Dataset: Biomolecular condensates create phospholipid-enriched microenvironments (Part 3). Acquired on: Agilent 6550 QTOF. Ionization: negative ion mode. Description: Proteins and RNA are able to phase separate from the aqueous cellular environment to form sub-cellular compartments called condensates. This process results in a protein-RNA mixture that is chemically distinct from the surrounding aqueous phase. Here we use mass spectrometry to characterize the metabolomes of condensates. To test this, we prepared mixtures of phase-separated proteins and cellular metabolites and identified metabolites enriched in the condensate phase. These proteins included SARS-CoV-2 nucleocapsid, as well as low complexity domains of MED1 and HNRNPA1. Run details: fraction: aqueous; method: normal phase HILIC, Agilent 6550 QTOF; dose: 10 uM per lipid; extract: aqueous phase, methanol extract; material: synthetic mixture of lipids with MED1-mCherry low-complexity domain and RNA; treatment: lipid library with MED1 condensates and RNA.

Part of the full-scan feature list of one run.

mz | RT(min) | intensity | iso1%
254.961 | 18.49 | 3.5e4 | -
349.063 | 18.49 | 3.0e4 | -
252.133 | 18.49 | 8.0e3 | -
391.173 | 18.55 | 1.8e4 | -
136.992 | 18.60 | 1.8e4 | -
418.912 | 18.62 | 8.4e3 | -
369.192 | 18.67 | 5.6e3 | -
143.108 | 18.74 | 7.4e3 | -
1034.991 | 18.79 | 3.1e4 | -
369.192 | 18.80 | 5.6e3 | -
109.997 | 18.82 | 1.4e4 | -
227.040 | 18.82 | 6.4e3 | -
195.066 | 18.84 | 9.5e3 | -
137.027 | 18.84 | 7.4e3 | -
115.076 | 18.84 | 6.9e3 | -
182.965 | 18.84 | 5.0e3 | -
227.202 | 18.85 | 1.5e4 | -
231.175 | 18.85 | 6.2e3 | -
244.984 | 18.87 | 1.8e4 | -
121.031 | 18.87 | 1.5e4 | -
168.989 | 18.87 | 1.4e4 | -
276.989 | 18.87 | 8.1e3 | -
182.988 | 18.87 | 7.4e3 | -
132.924 | 18.87 | 6.3e3 | -
185.155 | 18.87 | 5.6e3 | -
170.018 | 18.89 | 9.0e3 | -
283.155 | 18.89 | 7.5e3 | -
297.170 | 18.89 | 7.4e3 | -
211.134 | 18.90 | 1.7e4 | -
213.186 | 18.90 | 9.4e3 | -
326.994 | 18.90 | 5.7e3 | -
90.986 | 18.92 | 1.7e4 | -
396.930 | 18.92 | 1.3e4 | -
324.921 | 18.92 | 5.1e3 | -
234.158 | 18.93 | 3.0e4 | -
241.217 | 18.93 | 1.2e4 | -
327.947 | 18.93 | 7.1e3 | -
391.908 | 18.95 | 5.8e3 | -
156.003 | 18.97 | 2.7e4 | -
313.931 | 18.97 | 2.2e4 | -
367.212 | 18.97 | 1.2e4 | -
368.963 | 18.97 | 9.6e3 | -
120.976 | 18.97 | 8.7e3 | -
233.979 | 18.97 | 6.9e3 | -
249.972 | 18.97 | 6.8e3 | -
142.995 | 18.97 | 6.5e3 | -
437.022 | 18.97 | 6.3e3 | -
300.928 | 18.97 | 5.1e3 | -
358.993 | 18.97 | 5.1e3 | -
131.035 | 18.98 | 3.6e4 | -
246.994 | 18.98 | 2.3e4 | -
110.994 | 18.98 | 1.4e4 | -
354.945 | 18.98 | 1.3e4 | -
226.990 | 18.98 | 1.3e4 | -
199.170 | 18.98 | 1.2e4 | -
171.102 | 18.98 | 9.3e3 | -
415.109 | 18.98 | 8.0e3 | -
256.959 | 18.98 | 4.8e3 | -
314.928 | 19.00 | 2.7e4 | 26
251.093 | 19.00 | 2.6e4 | -
269.139 | 19.00 | 1.9e4 | -
162.983 | 19.00 | 1.7e4 | -
152.007 | 19.00 | 1.1e4 | -
155.948 | 19.00 | 1.1e4 | -
199.134 | 19.00 | 1.0e4 | -
294.981 | 19.00 | 6.6e3 | -
129.092 | 19.00 | 5.8e3 | -
105.017 | 19.00 | 5.6e3 | -
154.063 | 19.00 | 5.3e3 | -
129.056 | 19.02 | 1.7e4 | -
42.999 | 19.02 | 1.7e4 | -
311.902 | 19.02 | 8.9e3 | -
72.993 | 19.02 | 6.1e3 | -
131.071 | 19.02 | 4.8e3 | -
277.969 | 19.02 | 4.5e3 | -
272.991 | 19.02 | 4.4e3 | -
168.964 | 19.03 | 3.7e4 | -
235.954 | 19.03 | 2.4e4 | -
68.996 | 19.03 | 2.1e4 | -
130.945 | 19.03 | 1.2e4 | -
197.155 | 19.03 | 1.1e4 | -
288.909 | 19.03 | 8.5e3 | -
197.081 | 19.03 | 7.9e3 | -
364.890 | 19.03 | 5.2e3 | -
183.003 | 19.03 | 4.9e3 | -
192.992 | 19.03 | 4.8e3 | -
209.005 | 19.03 | 4.4e3 | -
286.912 | 19.05 | 2.0e4 | -
157.001 | 19.05 | 1.9e4 | -
199.098 | 19.05 | 1.2e4 | -
118.993 | 19.05 | 9.4e3 | -
129.020 | 19.05 | 8.0e3 | -
139.996 | 19.05 | 7.5e3 | -
263.165 | 19.05 | 5.6e3 | -
373.062 | 19.05 | 5.6e3 | -
308.998 | 19.05 | 5.5e3 | -
255.962 | 19.05 | 4.9e3 | -
365.237 | 19.05 | 4.7e3 | -
170.962 | 19.05 | 4.3e3 | -
276.969 | 19.07 | 3.2e4 | -
73.029 | 19.07 | 1.6e4 | -
257.139 | 19.07 | 1.1e4 | -
186.085 | 19.07 | 9.9e3 | -
143.072 | 19.07 | 9.4e3 | -
351.221 | 19.07 | 7.8e3 | -
306.908 | 19.07 | 6.7e3 | -
214.969 | 19.07 | 6.7e3 | -
120.960 | 19.07 | 6.6e3 | -
167.071 | 19.07 | 6.3e3 | -
279.160 | 19.07 | 6.3e3 | -
235.005 | 19.07 | 6.2e3 | -
234.978 | 19.07 | 5.5e3 | -
178.995 | 19.07 | 4.8e3 | -
188.973 | 19.08 | 3.8e4 | -
497.151 | 19.08 | 3.4e4 | 30
242.148 | 19.08 | 2.3e4 | -
116.929 | 19.08 | 2.1e4 | -
370.868 | 19.08 | 1.8e4 | -
269.248 | 19.08 | 1.1e4 | -
255.161 | 19.08 | 1.1e4 | -
157.124 | 19.08 | 1.0e4 | -
130.995 | 19.08 | 8.5e3 | -
545.117 | 19.08 | 6.3e3 | -
467.140 | 19.10 | 3.5e4 | 30
210.932 | 19.10 | 2.7e4 | -
359.046 | 19.10 | 2.4e4 | 28
281.103 | 19.10 | 1.7e4 | -
561.113 | 19.10 | 1.4e4 | 35
159.066 | 19.10 | 7.1e3 | -
308.193 | 19.10 | 6.8e3 | -
209.154 | 19.10 | 6.0e3 | -
151.076 | 19.10 | 5.6e3 | -
234.005 | 19.10 | 5.3e3 | -
253.107 | 19.10 | 5.1e3 | -
213.113 | 19.10 | 5.0e3 | -
187.974 | 19.12 | 3.9e4 | -
275.165 | 19.12 | 1.8e4 | -
265.144 | 19.12 | 1.4e4 | -
156.946 | 19.12 | 8.4e3 | -
75.009 | 19.12 | 6.8e3 | -
180.991 | 19.12 | 6.2e3 | -
379.252 | 19.12 | 6.1e3 | -
372.868 | 19.12 | 5.0e3 | -
281.138 | 19.12 | 4.5e3 | -
325.169 | 19.13 | 1.6e4 | -
481.155 | 19.13 | 1.2e4 | -
202.988 | 19.13 | 9.9e3 | -
265.180 | 19.13 | 8.2e3 | -
100.934 | 19.13 | 8.0e3 | -
340.926 | 19.13 | 6.1e3 | -
430.835 | 19.13 | 5.5e3 | -
42.002 | 19.13 | 4.8e3 | -
235.163 | 19.13 | 4.4e3 | -
119.035 | 19.15 | 1.7e4 | -
227.129 | 19.15 | 1.1e4 | -
295.183 | 19.15 | 7.5e3 | -
209.935 | 19.15 | 6.8e3 | -
269.102 | 19.15 | 6.6e3 | -
235.133 | 19.15 | 5.5e3 | -
1035.993 | 19.15 | 5.0e3 | -
280.960 | 19.15 | 4.9e3 | -
153.056 | 19.17 | 1.6e4 | -
227.092 | 19.17 | 1.5e4 | -
137.992 | 19.17 | 1.3e4 | -
220.991 | 19.17 | 1.3e4 | -
170.083 | 19.17 | 1.2e4 | -
277.145 | 19.17 | 1.0e4 | -
174.041 | 19.17 | 9.3e3 | -
281.070 | 19.17 | 7.5e3 | -
161.021 | 19.17 | 6.9e3 | -
249.185 | 19.17 | 6.2e3 | -
169.964 | 19.17 | 5.8e3 | -
197.959 | 19.17 | 5.6e3 | -
297.280 | 19.17 | 5.3e3 | -
211.974 | 19.17 | 5.2e3 | -
199.009 | 19.17 | 5.0e3 | -
238.980 | 19.17 | 4.7e3 | -
453.998 | 19.18 | 2.6e4 | -
237.113 | 19.18 | 2.5e4 | -
95.980 | 19.18 | 1.5e4 | -
215.005 | 19.18 | 7.6e3 | -
302.931 | 19.18 | 7.5e3 | -
418.031 | 19.18 | 7.4e3 | -
274.934 | 19.18 | 6.1e3 | -
294.179 | 19.20 | 3.7e4 | -
260.956 | 19.20 | 1.3e4 | -
272.088 | 19.20 | 1.1e4 | -
236.106 | 19.20 | 6.5e3 | -
403.178 | 19.20 | 6.3e3 | -
127.077 | 19.22 | 3.5e4 | -
419.174 | 19.22 | 1.7e4 | -
468.014 | 19.22 | 1.2e4 | -
156.029 | 19.23 | 1.3e4 | -
295.156 | 19.23 | 1.1e4 | -
389.164 | 19.23 | 9.0e3 | -
414.885 | 19.23 | 7.0e3 | -
234.922 | 19.25 | 2.0e4 | -
317.044 | 19.25 | 1.1e4 | -
247.170 | 19.25 | 1.0e4 | -
342.000 | 19.28 | 3.6e4 | -
324.190 | 19.28 | 1.7e4 | -
215.068 | 19.30 | 2.0e4 | -
304.115 | 19.30 | 1.5e4 | -
406.162 | 19.30 | 1.1e4 | -
231.175 | 19.32 | 1.2e4 | -
307.154 | 19.33 | 1.6e4 | -
88.988 | 19.33 | 1.3e4 | -
340.000 | 19.35 | 2.8e4 | -
307.191 | 19.35 | 2.6e4 | -
316.045 | 19.36 | 3.9e4 | -
346.000 | 19.38 | 1.6e4 | -
145.540 | 19.58 | 3.4e4 | -
308.107 | 19.60 | 2.0e4 | -
261.073 | 19.61 | 2.1e4 | -
307.191 | 19.76 | 2.2e4 | -
289.266 | 19.98 | 3.4e4 | -
294.179 | 20.13 | 2.4e4 | -
234.923 | 20.14 | 2.3e4 | -
288.950 | 20.18 | 2.8e4 | -
232.979 | 20.21 | 2.3e4 | -
351.050 | 20.34 | 3.3e4 | -
369.060 | 20.39 | 3.1e4 | -
271.940 | 20.51 | 2.2e4 | -
289.269 | 20.52 | 3.8e4 | -
289.274 | 20.69 | 3.7e4 | -
271.940 | 20.72 | 2.2e4 | -
234.923 | 20.85 | 2.3e4 | -
307.192 | 20.90 | 2.1e4 | -
356.007 | 20.95 | 2.4e4 | -
294.179 | 21.04 | 2.1e4 | -
289.276 | 21.05 | 3.5e4 | -
308.107 | 21.09 | 2.1e4 | -
454.888 | 21.10 | 2.1e4 | -
473.034 | 21.15 | 2.2e4 | -
145.540 | 21.25 | 2.1e4 | -
232.979 | 21.27 | 2.4e4 | -
288.951 | 21.50 | 2.0e4 | -
345.999 | 21.83 | 3.7e4 | -
288.950 | 21.90 | 2.0e4 | -
289.279 | 21.93 | 2.6e4 | -
1034.991 | 21.95 | 1.8e4 | -
1034.991 | 22.52 | 2.3e4 | -
157.001 | 22.54 | 1.6e4 | -
277.932 | 22.66 | 1.1e4 | -
285.989 | 22.67 | 1.8e4 | -
168.965 | 22.71 | 1.7e4 | -
647.824 | 22.71 | 1.6e4 | -
271.940 | 22.72 | 3.7e4 | -
378.943 | 22.72 | 1.5e4 | -
396.866 | 22.76 | 2.7e4 | -
127.076 | 22.79 | 1.3e4 | -
365.930 | 22.81 | 2.3e4 | -
293.891 | 22.81 | 2.1e4 | -
586.859 | 22.82 | 2.5e4 | -
665.834 | 22.82 | 2.0e4 | -
324.190 | 22.82 | 1.4e4 | -
562.857 | 22.84 | 3.5e4 | -
290.948 | 22.84 | 3.4e4 | -
561.860 | 22.84 | 2.5e4 | -
294.890 | 22.84 | 1.8e4 | -
455.889 | 22.84 | 1.3e4 | -
438.928 | 22.84 | 1.3e4 | -
136.992 | 22.86 | 1.5e4 | -
419.174 | 22.86 | 1.4e4 | -
233.925 | 22.87 | 3.9e4 | -
499.894 | 22.87 | 2.0e4 | -
278.929 | 22.87 | 1.4e4 | -
453.998 | 22.91 | 2.9e4 | -
275.935 | 22.91 | 1.7e4 | -
361.898 | 22.92 | 1.7e4 | -
376.909 | 22.92 | 1.6e4 | -
543.850 | 22.94 | 2.8e4 | -
602.869 | 22.94 | 2.1e4 | -
648.822 | 22.94 | 1.9e4 | -
453.892 | 22.94 | 1.8e4 | -
396.919 | 22.95 | 2.9e4 | -
260.956 | 22.95 | 2.4e4 | -
363.933 | 22.95 | 2.3e4 | -
247.940 | 22.95 | 1.9e4 | -
366.927 | 22.95 | 1.6e4 | -
482.886 | 22.97 | 3.4e4 | -
692.828 | 22.97 | 3.4e4 | -
362.895 | 22.97 | 3.3e4 | -
691.830 | 22.97 | 3.1e4 | -
273.937 | 22.97 | 3.0e4 | -
378.913 | 22.97 | 2.3e4 | -
545.847 | 22.97 | 1.9e4 | -
601.871 | 22.97 | 1.7e4 | -
563.857 | 22.97 | 1.7e4 | -
248.938 | 22.97 | 1.7e4 | -
330.959 | 22.97 | 1.6e4 | -
286.954 | 22.99 | 3.9e4 | -
497.898 | 22.99 | 3.3e4 | -
442.871 | 22.99 | 2.6e4 | -
315.948 | 22.99 | 2.4e4 | -
796.802 | 22.99 | 1.7e4 | -
311.902 | 22.99 | 1.7e4 | -
226.987 | 22.99 | 1.4e4 | -
408.937 | 23.04 | 3.7e4 | -
454.888 | 23.05 | 3.6e4 | -
198.955 | 23.05 | 3.5e4 | -
407.940 | 23.05 | 1.7e4 | -
301.932 | 23.07 | 3.0e4 | -
274.934 | 23.07 | 2.8e4 | -
666.831 | 23.07 | 2.4e4 | -
693.828 | 23.07 | 1.9e4 | -
795.804 | 23.07 | 1.6e4 | -
275.165 | 23.07 | 1.5e4 | -
341.003 | 23.07 | 1.5e4 | -
500.886 | 23.10 | 1.5e4 | -
406.902 | 23.12 | 1.7e4 | -
234.923 | 23.14 | 3.2e4 | -
424.912 | 23.14 | 2.2e4 | -
381.977 | 23.15 | 1.7e4 | -
405.159 | 23.17 | 4.0e4 | -
212.971 | 23.17 | 3.3e4 | -
303.929 | 23.19 | 2.0e4 | -
121.031 | 23.19 | 1.8e4 | -
330.919 | 23.20 | 2.1e4 | -
303.189 | 23.27 | 2.3e4 | -
486.054 | 23.29 | 1.7e4 | -
285.987 | 23.35 | 2.4e4 | -
313.055 | 23.37 | 2.0e4 | -
320.118 | 23.42 | 2.9e4 | -
308.107 | 23.47 | 4.0e4 | -
233.081 | 23.70 | 3.3e4 | -
261.109 | 23.77 | 3.1e4 | -
303.195 | 23.77 | 2.6e4 | -
76.970 | 23.85 | 1.7e4 | -
612.208 | 23.90 | 2.2e4 | -
271.940 | 23.93 | 1.7e4 | -
137.992 | 24.11 | 1.7e4 | -
76.970 | 24.16 | 1.6e4 | -
226.988 | 24.25 | 1.5e4 | -
145.039 | 24.38 | 2.4e4 | -
294.091 | 24.49 | 2.4e4 | -
76.970 | 24.56 | 1.4e4 | -
247.094 | 24.59 | 3.5e4 | -
262.069 | 24.61 | 2.4e4 | -
289.265 | 24.74 | 1.5e4 | -
373.009 | 24.77 | 1.4e4 | -
61.018 | 24.92 | 1.3e4 | -
152.007 | 25.07 | 2.0e4 | -
120.977 | 25.14 | 1.2e4 | -
308.107 | 25.20 | 1.1e4 | -
167.019 | 25.24 | 1.5e4 | -
261.108 | 25.40 | 8.6e3 | -
349.063 | 25.44 | 1.9e4 | -
300.985 | 25.44 | 8.5e3 | -
335.047 | 25.50 | 2.7e4 | -
145.041 | 25.50 | 8.9e3 | -
142.021 | 25.52 | 2.7e4 | -
357.028 | 25.54 | 1.2e4 | -
286.969 | 25.54 | 6.6e3 | -
299.990 | 25.54 | 5.5e3 | -
164.985 | 25.57 | 3.3e4 | -
179.000 | 25.59 | 3.2e4 | -
649.119 | 25.59 | 4.9e3 | -
178.004 | 25.60 | 1.6e4 | -
663.134 | 25.60 | 8.8e3 | -
254.994 | 25.60 | 7.2e3 | -
143.022 | 25.60 | 6.1e3 | -
200.991 | 25.60 | 4.9e3 | -
210.988 | 25.62 | 8.7e3 | -
253.999 | 25.64 | 6.6e3 | -
283.010 | 25.64 | 4.2e3 | -
405.024 | 25.65 | 2.1e4 | -
163.988 | 25.65 | 1.7e4 | -
641.153 | 25.65 | 8.8e3 | -
182.966 | 25.65 | 5.4e3 | -
405.159 | 25.65 | 4.7e3 | -
154.005 | 25.65 | 4.5e3 | -
285.988 | 25.65 | 4.5e3 | -
627.137 | 25.67 | 7.7e3 | -
180.001 | 25.67 | 4.9e3 | -
199.011 | 25.67 | 3.4e3 | -
130.994 | 25.68 | 9.2e3 | -
269.004 | 25.68 | 7.1e3 | -
278.996 | 25.68 | 5.0e3 | -
326.030 | 25.68 | 4.7e3 | -
157.089 | 25.70 | 6.1e3 | -
325.986 | 25.70 | 5.1e3 | -
369.993 | 25.70 | 4.3e3 | -
419.106 | 25.70 | 3.2e3 | -
297.006 | 25.72 | 2.1e4 | 25
354.031 | 25.72 | 1.5e4 | -
355.027 | 25.72 | 1.0e4 | -
251.007 | 25.72 | 8.9e3 | -
225.003 | 25.72 | 8.1e3 | -
145.044 | 25.72 | 8.0e3 | -
209.992 | 25.72 | 7.7e3 | -
322.007 | 25.72 | 4.1e3 | -
323.001 | 25.72 | 3.8e3 | -
296.009 | 25.73 | 2.3e4 | -
208.992 | 25.73 | 2.2e4 | -
295.012 | 25.73 | 1.2e4 | -
127.002 | 25.73 | 8.1e3 | -
294.017 | 25.73 | 4.5e3 | -
701.090 | 25.73 | 3.9e3 | -
252.998 | 25.75 | 2.3e4 | -
